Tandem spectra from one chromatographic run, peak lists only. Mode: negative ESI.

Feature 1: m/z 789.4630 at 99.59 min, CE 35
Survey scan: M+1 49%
227.1395	5
531.6742	2
532.6893	3
533.3682	30
534.4111	2
537.3658	4
539.2747	100
540.3358	8
551.3232	3

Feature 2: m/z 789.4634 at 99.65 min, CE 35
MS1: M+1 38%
227.0196	8
255.2900	3
531.6107	2
533.3248	34
537.3808	4
539.2998	100
540.2812	6
557.4920	2
771.4077	3

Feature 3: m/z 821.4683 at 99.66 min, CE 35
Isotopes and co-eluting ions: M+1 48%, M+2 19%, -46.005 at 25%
289.1409	24
307.2209	19
525.3358	15
539.3881	16
540.3261	30
541.4476	29
649.2184	14
733.7715	16
746.6513	13
757.0079	14
761.5655	31
775.2073	100
802.9233	41
803.5814	40

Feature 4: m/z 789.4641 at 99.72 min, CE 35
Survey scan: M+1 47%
227.0398	8
532.1878	5
533.3104	40
534.2740	3
537.3852	6
538.4005	11
539.3215	100
540.3554	9
551.3584	4
705.3597	4
769.8397	3

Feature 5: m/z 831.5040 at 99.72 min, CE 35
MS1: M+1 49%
241.0984	20
255.2465	77
256.3064	43
297.1571	17
391.2421	44
392.2270	24
413.2278	18
553.3485	100
554.3067	91
571.4476	26
572.4236	26
575.2557	44
576.2584	19
786.5321	59

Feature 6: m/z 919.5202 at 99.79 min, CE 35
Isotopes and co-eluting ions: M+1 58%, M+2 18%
413.3596	7
431.3754	8
487.4144	10
505.3175	16
755.5814	4
773.4721	100

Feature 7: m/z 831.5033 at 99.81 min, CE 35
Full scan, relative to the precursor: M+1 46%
241.1468	30
256.3020	22
277.2293	18
297.0743	23
391.2820	62
392.3157	25
553.3401	89
554.4552	100
572.4710	18
576.3532	21
771.6466	17
772.4626	16
786.6207	48
813.8143	16

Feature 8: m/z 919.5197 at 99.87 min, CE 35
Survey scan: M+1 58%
413.4276	8
431.3309	7
487.2994	11
505.2898	19
755.6238	6
773.4887	100

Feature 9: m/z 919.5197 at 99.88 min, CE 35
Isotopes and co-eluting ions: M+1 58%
431.4141	5
432.3348	6
487.4401	7
488.4518	5
505.3409	13
506.4241	12
756.3814	5
773.4511	27
774.5718	100

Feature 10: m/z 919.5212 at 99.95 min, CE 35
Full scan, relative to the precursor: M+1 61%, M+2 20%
413.3526	6
431.3522	7
487.3149	12
505.3926	19
755.3973	7
773.4652	100

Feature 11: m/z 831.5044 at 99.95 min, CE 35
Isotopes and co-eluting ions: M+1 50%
241.0299	16
255.2152	44
259.0023	4
277.3218	22
297.1130	15
391.3174	48
413.2938	9
553.3031	100
571.3419	23
575.2786	21
750.2824	3
769.8484	4
770.5317	36
771.5402	8

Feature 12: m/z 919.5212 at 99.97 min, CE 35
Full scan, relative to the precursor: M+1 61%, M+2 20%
413.3593	4
414.3448	2
431.2787	6
432.3562	6
487.3563	6
488.4673	8
505.3032	15
506.4362	13
755.9041	3
756.5512	3
773.5685	38
774.5831	100

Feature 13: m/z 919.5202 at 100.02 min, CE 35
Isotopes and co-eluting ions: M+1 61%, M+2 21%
413.4133	5
414.4327	4
431.3619	5
432.2902	6
487.3318	8
488.3273	7
505.3846	11
506.3708	11
755.9317	2
756.5522	6
773.6518	38
774.4843	100

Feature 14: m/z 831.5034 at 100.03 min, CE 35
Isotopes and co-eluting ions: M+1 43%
241.0397	14
277.2575	20
297.0269	16
315.2411	3
391.3536	53
413.2991	5
553.3635	100
571.4520	31
575.3283	28
770.4218	41
771.5414	8
784.3032	3
813.0842	6
815.6957	2

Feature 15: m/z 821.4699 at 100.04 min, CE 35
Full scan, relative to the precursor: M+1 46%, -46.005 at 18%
289.2174	64
307.3029	19
485.2280	8
507.2935	13
525.1428	17
539.3240	8
757.1671	22
759.4833	10
761.6921	8
770.7864	6
775.3080	100
802.8536	22
803.5187	10
804.1402	7

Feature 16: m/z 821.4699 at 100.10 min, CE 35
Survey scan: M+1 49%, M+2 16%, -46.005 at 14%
249.1894	41
253.1172	8
289.3114	100
307.3487	37
507.1345	31
525.2411	34
539.3027	12
540.2116	9
543.3813	12
757.3275	54
760.9285	11
774.8429	35
775.4434	99
803.5781	17

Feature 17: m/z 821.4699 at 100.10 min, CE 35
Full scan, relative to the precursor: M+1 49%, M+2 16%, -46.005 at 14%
289.1888	41
290.2828	30
307.0833	15
308.3361	16
489.7604	9
525.0806	8
526.2303	15
543.2309	8
756.9406	13
757.9916	35
775.7349	30
776.4398	100
786.5324	30
803.7242	43

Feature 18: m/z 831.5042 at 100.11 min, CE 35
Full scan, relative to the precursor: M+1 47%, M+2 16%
241.1200	18
255.1699	55
277.2820	22
297.1010	26
315.1628	3
391.3039	57
409.3230	3
413.2615	8
553.3007	100
571.4514	30
575.3671	32
770.4764	60
771.5671	12
812.7621	3

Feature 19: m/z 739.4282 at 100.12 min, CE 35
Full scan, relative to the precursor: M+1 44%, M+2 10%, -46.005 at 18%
279.2010	11
459.1435	3
678.4494	8
679.4330	4
693.3009	100
720.5349	3
721.6807	3

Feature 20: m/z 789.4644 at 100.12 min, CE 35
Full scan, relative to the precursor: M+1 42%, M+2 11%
226.8664	6
532.5438	7
533.2975	33
534.2642	2
537.3815	10
538.3641	13
539.3396	100
540.3834	5
551.2720	3
557.3547	2
681.2337	3
771.5127	4

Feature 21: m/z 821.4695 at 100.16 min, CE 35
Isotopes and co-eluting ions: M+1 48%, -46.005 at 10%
249.2699	28
252.9701	5
271.1071	6
289.1915	100
307.1669	31
485.1318	12
507.2720	14
525.1713	25
539.1636	7
543.2225	5
757.4146	31
774.6406	6
775.2700	99
803.4171	5

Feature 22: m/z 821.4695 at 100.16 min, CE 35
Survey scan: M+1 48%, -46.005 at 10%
249.1602	29
289.1141	75
290.2636	19
307.3154	20
525.2048	24
539.2078	17
757.3457	19
758.2872	41
761.7271	18
775.2409	38
776.3845	100
786.5479	44
803.6711	21
804.4222	30

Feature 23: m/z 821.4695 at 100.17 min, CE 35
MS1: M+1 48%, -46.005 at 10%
289.1731	56
290.2434	36
507.3106	15
525.7004	16
527.2286	22
547.4738	18
758.6738	18
763.5688	18
776.7671	17
777.4720	100
786.7122	38
787.6234	34
804.7561	40
805.7651	36

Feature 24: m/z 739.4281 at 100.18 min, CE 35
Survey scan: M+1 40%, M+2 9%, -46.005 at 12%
251.2337	2
458.3062	2
459.2528	3
677.5986	3
678.5063	12
679.3835	7
693.2831	100
694.9903	2
720.6271	5
721.7112	4

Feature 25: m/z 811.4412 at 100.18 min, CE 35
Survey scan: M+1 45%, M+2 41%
289.1404	29
531.3403	35
539.3674	28
555.2784	41
677.2946	14
751.2560	15
757.1956	35
764.8902	13
775.5321	18
779.4146	100
780.3700	16
790.9578	15
792.7823	29
793.7116	13

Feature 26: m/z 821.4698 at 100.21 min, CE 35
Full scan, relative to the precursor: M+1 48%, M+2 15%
249.2328	20
250.2078	17
289.3153	62
290.3600	21
307.1874	24
525.3768	19
526.1868	15
544.1501	15
757.2199	35
758.2524	37
775.2619	46
776.3239	100
786.6627	49
803.7535	29

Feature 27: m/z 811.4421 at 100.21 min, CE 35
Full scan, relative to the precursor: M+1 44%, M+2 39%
289.2584	20
514.9855	13
525.5414	12
531.4445	23
555.4377	16
713.0847	12
751.0070	37
764.5652	18
767.5676	15
775.3626	47
779.5056	100
780.4774	13
792.5789	30
793.4488	33

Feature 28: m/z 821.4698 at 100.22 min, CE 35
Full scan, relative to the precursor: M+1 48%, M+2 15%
289.2536	62
290.2374	26
525.5685	16
567.3455	17
745.2761	12
758.2595	23
759.2285	29
776.7062	27
777.4277	100
778.5043	20
786.5834	69
787.6773	52
804.6506	14
805.8392	35

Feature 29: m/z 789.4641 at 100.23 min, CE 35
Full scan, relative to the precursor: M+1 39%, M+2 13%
227.0710	8
531.2733	3
532.4430	7
533.3688	35
534.3008	2
537.3247	10
538.6108	24
539.3519	100
540.4090	5
557.4088	2
771.2974	5

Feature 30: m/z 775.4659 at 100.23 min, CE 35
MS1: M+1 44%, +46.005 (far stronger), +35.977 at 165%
289.2608	67
307.3318	28
429.3444	15
521.4233	32
525.1862	42
539.5794	21
543.3644	42
563.4171	31
712.7608	17
729.4548	49
730.7260	20
756.5167	16
757.3767	100
759.5742	23

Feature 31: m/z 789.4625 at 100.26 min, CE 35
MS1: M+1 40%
227.0968	8
532.4971	5
533.3417	35
537.3764	6
538.4211	18
539.3109	100
540.3336	8
551.3069	2
753.3923	3
771.4795	5

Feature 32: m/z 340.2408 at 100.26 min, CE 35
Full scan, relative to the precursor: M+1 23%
149.0808	100
174.1229	4
183.0439	25
184.0373	6
188.1202	23
189.1491	11
203.1453	12
256.2112	31
271.2731	16
279.2869	5
295.3497	11
321.2591	16
322.2343	6
325.2400	4

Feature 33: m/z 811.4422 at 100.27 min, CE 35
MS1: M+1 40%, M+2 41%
279.2952	20
289.1568	19
523.3672	17
531.2996	44
539.2800	32
553.4839	15
555.2581	35
561.4208	20
764.8913	20
775.1773	18
779.3642	100
791.0162	26
792.9401	22
793.7001	19

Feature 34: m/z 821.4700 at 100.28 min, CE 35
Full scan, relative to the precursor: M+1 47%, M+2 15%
289.1595	37
493.5264	23
527.1292	25
563.7320	22
567.6678	25
718.9327	28
759.2095	24
763.3332	29
776.9496	35
777.6475	100
779.7282	24
786.6893	41
787.6838	81
805.2551	53

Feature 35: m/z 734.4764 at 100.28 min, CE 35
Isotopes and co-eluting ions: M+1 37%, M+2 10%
275.2281	2
277.2361	100
279.2246	5
456.1409	3
474.3401	22
481.2885	2
675.8409	4
689.7682	8
690.7739	3
715.6452	13
716.7444	6

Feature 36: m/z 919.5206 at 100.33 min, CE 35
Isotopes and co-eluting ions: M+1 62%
413.2695	7
431.3664	10
487.4131	14
505.4274	20
755.5799	3
773.4575	100

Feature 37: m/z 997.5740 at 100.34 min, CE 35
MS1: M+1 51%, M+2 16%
323.2759	21
469.3683	38
615.3638	37
745.3033	16
899.5002	27
949.7095	32
952.9874	17
969.9124	10
976.3196	25
976.9998	37
979.4700	92
980.4089	100

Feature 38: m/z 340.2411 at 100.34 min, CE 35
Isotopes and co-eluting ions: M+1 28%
149.0314	100
174.1561	6
182.9709	24
184.0810	5
188.0943	22
189.1906	11
203.2048	9
256.1417	33
271.2354	21
295.3573	9
297.2097	4
321.2910	14
322.2689	8
323.1484	4

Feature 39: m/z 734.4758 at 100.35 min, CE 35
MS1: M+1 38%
275.2465	3
277.2911	100
279.3260	9
474.3051	16
481.3669	5
674.2967	3
687.8061	3
688.7014	2
689.7054	6
690.4969	3
698.2018	2
715.8448	13
716.7309	3

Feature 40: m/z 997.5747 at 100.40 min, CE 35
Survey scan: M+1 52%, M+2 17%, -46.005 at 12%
506.7312	9
581.2043	8
689.8354	9
786.7216	13
909.2811	9
976.8506	6
979.2444	70
980.6357	100
989.6962	24

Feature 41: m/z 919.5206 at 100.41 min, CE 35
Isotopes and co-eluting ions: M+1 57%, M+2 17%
413.2931	4
431.3915	7
487.3743	7
505.3663	17
755.4389	5
773.5803	100

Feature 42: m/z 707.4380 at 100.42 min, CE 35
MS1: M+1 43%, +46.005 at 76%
211.2040	70
253.1874	8
277.3221	100
429.3189	43
443.4124	16
447.2981	55
513.0868	19
647.4975	4
653.4208	7
663.3013	10
673.6099	4
687.2844	3
688.7829	13
689.7297	20

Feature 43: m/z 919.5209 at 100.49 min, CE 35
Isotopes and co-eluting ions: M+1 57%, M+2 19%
413.3604	6
431.3862	8
487.3118	11
505.4341	15
755.4445	5
773.5642	100

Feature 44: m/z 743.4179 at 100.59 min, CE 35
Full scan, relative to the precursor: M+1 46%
211.0766	6
253.3048	2
277.1924	12
412.2897	83
413.2864	26
429.2297	7
447.1926	11
483.3062	4
507.3000	97
698.7524	2
699.6894	2
707.2717	100
724.4993	11
725.4693	4

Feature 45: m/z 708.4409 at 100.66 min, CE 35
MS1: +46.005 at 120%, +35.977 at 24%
211.1246	56
277.2714	100
278.3452	13
429.1411	40
430.2842	5
443.4108	40
444.4999	10
447.1711	37
453.4896	6
471.3874	14
512.9740	13
663.6910	5
689.5649	18
690.6470	6

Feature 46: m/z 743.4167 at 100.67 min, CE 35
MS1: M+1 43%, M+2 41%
211.2598	3
253.0968	2
277.3145	15
279.3362	10
412.2830	100
413.2582	25
429.3087	6
447.3122	5
483.2490	3
507.3860	73
706.6270	10
707.2917	73
724.5963	11
725.6150	7

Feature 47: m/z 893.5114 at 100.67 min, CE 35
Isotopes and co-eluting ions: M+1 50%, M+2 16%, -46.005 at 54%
452.3258	41
662.0971	27
735.2533	31
753.4284	27
777.6086	30
831.8151	56
833.6393	26
835.4358	58
845.2117	61
847.0427	84
847.6552	100
856.3774	52
857.5562	92
875.3257	87

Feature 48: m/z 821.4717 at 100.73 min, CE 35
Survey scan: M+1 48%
249.1193	4
445.3454	4
677.4241	8
774.6679	3
775.2820	100
802.6328	3
803.5444	2

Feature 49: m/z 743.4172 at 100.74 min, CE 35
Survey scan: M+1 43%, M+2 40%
211.1547	2
277.3020	10
279.2885	12
412.2096	100
413.3619	23
429.2512	3
447.2821	5
483.3054	5
507.3563	67
707.1542	54
724.6716	8
725.4958	6

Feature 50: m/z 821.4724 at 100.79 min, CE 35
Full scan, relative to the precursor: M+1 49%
249.2637	4
445.4037	5
539.3040	2
677.2172	7
775.3083	100
802.7725	3
803.7442	3

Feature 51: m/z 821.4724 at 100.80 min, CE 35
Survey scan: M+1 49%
445.4395	2
446.2805	2
539.3356	2
677.3055	4
678.0756	8
761.6301	5
775.1406	12
775.7923	6
776.3941	100
777.6632	3
785.9316	8
786.6458	12
803.6780	8
804.3907	4

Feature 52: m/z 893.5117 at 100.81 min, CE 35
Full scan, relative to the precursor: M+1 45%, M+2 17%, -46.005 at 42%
675.6558	18
755.5403	15
804.5740	18
832.4532	28
833.8689	27
834.7581	21
847.5561	47
848.7143	25
851.5960	15
856.6196	45
857.6216	43
859.5782	20
874.7697	31
875.6321	100

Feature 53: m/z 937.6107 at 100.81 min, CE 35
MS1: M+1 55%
431.5022	4
625.7208	3
667.4977	4
683.6235	100
684.6382	5
685.6995	11
699.6177	10
711.6912	10
713.7525	2
809.7421	2
811.7516	3
921.8107	98
922.8083	7
935.8668	7

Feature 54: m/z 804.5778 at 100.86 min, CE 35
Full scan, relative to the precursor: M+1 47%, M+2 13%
744.4276	100
758.3343	40

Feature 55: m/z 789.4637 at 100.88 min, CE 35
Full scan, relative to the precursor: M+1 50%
227.0505	6
531.3483	2
532.7528	11
533.3644	30
534.2955	2
537.4380	9
538.4468	18
539.3478	100
540.3613	6
731.3714	2
743.4321	3
771.7259	4

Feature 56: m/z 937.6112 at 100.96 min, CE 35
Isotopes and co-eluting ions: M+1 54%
625.6409	8
669.4916	4
683.5740	100
684.7615	2
685.6607	15
699.6757	19
711.7064	4
867.6713	3
909.7189	3
920.6772	2
921.9077	95
922.9702	5
935.7719	9

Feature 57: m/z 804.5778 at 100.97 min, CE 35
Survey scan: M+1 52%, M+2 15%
743.8395	14
744.4667	100
758.3444	36
775.9832	2

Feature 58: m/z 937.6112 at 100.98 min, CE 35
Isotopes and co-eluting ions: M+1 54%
625.7295	4
683.5771	95
684.5926	86
685.5672	20
686.5708	19
687.6105	5
699.6668	14
700.6777	11
712.7015	5
920.3771	7
921.7379	56
922.8258	100
923.9591	20
935.9023	7

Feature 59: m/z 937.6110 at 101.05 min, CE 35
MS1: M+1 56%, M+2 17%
669.6358	3
683.6108	81
684.6055	100
685.6236	23
686.6844	18
699.6852	13
700.7072	16
701.6820	3
725.5266	3
728.0881	3
782.8736	4
921.8105	66
922.7800	95
923.8256	16

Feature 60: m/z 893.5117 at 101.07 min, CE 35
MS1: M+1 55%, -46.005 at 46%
380.1783	29
529.1835	20
654.2603	20
660.3206	18
746.8539	26
830.8663	19
832.6918	34
833.5469	19
847.3150	36
852.4058	31
856.9852	63
857.7772	41
874.8067	100
875.8723	64

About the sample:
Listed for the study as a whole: Petroselinum crispum, blank sample
Instrument: LTQ-FT (Thermo Fisher Scientific)
This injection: treatment: greenhouse grown, 34S labeled; cultivar: Paramount; tissue: shoot; organism: Petroselinum crispum
Study: LC-MS analysis of parsley
